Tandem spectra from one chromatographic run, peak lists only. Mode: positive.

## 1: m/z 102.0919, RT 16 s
TOP, above 50% of base peak at m/z 60.0452 / 102.0885.
HIGH, 15-50% at m/z 60.0815.

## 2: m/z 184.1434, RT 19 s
TOP, above 50% of base peak at m/z 82.9960 / 101.0057 / 124.0203 / 143.0504.
HIGH, 15-50% at m/z 84.0792 / 125.1035.
MID, 4-15% at m/z 59.0613 / 101.0680 / 101.1035 / 125.0211 / 142.0517 / 142.0910 / 143.0136 / 161.0597.

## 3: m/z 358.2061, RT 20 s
TOP, above 50% of base peak at m/z 341.0824 / 341.1687.
MID, 4-15% at m/z 89.0568 / 103.0363 / 133.0812 / 147.0607 / 177.1030 / 235.1140 / 256.9543 / 295.1632.

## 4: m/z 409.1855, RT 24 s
TOP, above 50% of base peak at m/z 409.1838.
HIGH, 15-50% at m/z 114.8923 / 310.8474.
MID, 4-15% at m/z 112.8955 / 136.9390 / 212.8696 / 212.9713 / 234.9165 / 308.8499.
LOW, below 4% at m/z 138.9381 / 210.8712 / 268.8315 / 310.9506.

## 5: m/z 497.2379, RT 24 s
TOP, above 50% of base peak at m/z 136.9402 / 218.9429 / 234.9169 / 316.9201 / 497.2364.
HIGH, 15-50% at m/z 300.9467 / 332.8942 / 398.9232.
MID, 4-15% at m/z 414.8975.

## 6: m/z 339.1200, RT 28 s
TOP, above 50% of base peak at m/z 339.1244.
MID, 4-15% at m/z 112.8970 / 136.9410 / 209.0562 / 241.0840 / 279.0423 / 321.1179.
LOW, below 4% at m/z 114.8896 / 114.9590 / 136.9733 / 160.9017 / 238.9123 / 257.1104 / 264.7569 / 278.9522 / 279.0661 / 281.0395 / 294.9124.

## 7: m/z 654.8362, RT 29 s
TOP, above 50% of base peak at m/z 294.8722 / 392.9071 / 556.8615 / 654.8297.
HIGH, 15-50% at m/z 112.8964 / 136.9398 / 176.8736 / 234.9144 / 292.8778 / 294.9284 / 376.9291 / 425.1319 / 474.8519 / 556.6823 / 556.9011 / 556.9243 / 594.7672 / 594.8002.

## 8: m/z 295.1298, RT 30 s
TOP, above 50% of base peak at m/z 114.8926.
HIGH, 15-50% at m/z 112.8953 / 136.9402 / 158.0515 / 277.2182.
MID, 4-15% at m/z 94.9296 / 138.9390 / 151.1158 / 157.0491 / 161.1006 / 204.0952 / 212.8447 / 212.9748 / 213.0798 / 221.1187 / 237.1509 / 249.2264 / 250.8645.

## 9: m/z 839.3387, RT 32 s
TOP, above 50% of base peak at m/z 425.1373 / 453.1682.
MID, 4-15% at m/z 839.3427.

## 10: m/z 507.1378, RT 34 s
TOP, above 50% of base peak at m/z 425.1353.
MID, 4-15% at m/z 409.1627 / 507.1374.

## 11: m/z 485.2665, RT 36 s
TOP, above 50% of base peak at m/z 485.2632.
HIGH, 15-50% at m/z 71.0621.
MID, 4-15% at m/z 425.1421.
LOW, below 4% at m/z 468.3378 / 468.3649.

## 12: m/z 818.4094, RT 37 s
TOP, above 50% of base peak at m/z 415.2133 / 432.2396.
HIGH, 15-50% at m/z 387.1823 / 404.2079 / 818.4142.
MID, 4-15% at m/z 119.0852 / 281.1390.

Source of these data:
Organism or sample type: Homo sapiens
Clinical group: diabetic
Method: reversed-phase LC-MS positive mode QTOF
Material: plasma
Neuropathy: present
Data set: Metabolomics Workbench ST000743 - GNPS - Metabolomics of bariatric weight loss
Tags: Metabolomics Workbench, ST000743, MS analysis
